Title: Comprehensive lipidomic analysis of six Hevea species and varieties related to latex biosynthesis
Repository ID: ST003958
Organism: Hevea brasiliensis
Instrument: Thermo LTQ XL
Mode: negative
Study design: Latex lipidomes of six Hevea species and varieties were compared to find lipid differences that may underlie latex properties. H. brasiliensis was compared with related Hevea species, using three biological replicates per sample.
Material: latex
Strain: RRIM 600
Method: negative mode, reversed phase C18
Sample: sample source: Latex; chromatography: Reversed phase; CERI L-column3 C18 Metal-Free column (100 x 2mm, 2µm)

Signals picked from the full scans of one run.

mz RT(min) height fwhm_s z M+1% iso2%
210.9 33.45 2.5e3 10 - - -
233.1 33.61 5.3e3 6 - - -
1262.7 33.61 2.5e3 32 - - -
642.1 33.64 4.3e3 61 - - -
321.9 33.64 2.4e3 9 - - -
210.9 33.68 2.3e3 17 - - -
544.1 33.71 2.4e3 9 - - -
249.1 33.82 1.1e4 7 - - -
304.9 33.82 9.2e3 43 - - -
434.8 33.83 2.0e3 8 - - -
233.2 33.84 6.3e3 40 - - -
321.9 33.93 3.4e3 16 - - -
543.1 33.96 7.3e3 28 - - -
205.3 33.96 1.3e3 6 - - -
214.9 34.07 2.7e3 13 - - -
880.4 34.08 2.4e3 3 - - -
543.0 34.12 7.3e3 3 - - -
249.1 34.18 1.4e4 44 - - -
250.2 34.32 2.8e3 18 - - -
1146.0 34.33 2.7e3 94 - - -
211.0 34.37 3.2e3 23 - - -
544.1 34.43 2.2e3 9 - - -
543.1 34.47 7.3e3 23 - - -
250.2 34.50 3.5e3 22 - - -
210.9 34.54 3.1e3 12 - - -
1262.7 34.63 2.1e3 20 - - -
641.1 34.68 1.1e4 83 - - -
249.1 34.69 1.4e4 13 - - -
543.0 34.77 5.3e3 5 - - -
543.1 34.94 8.1e3 8 - - -
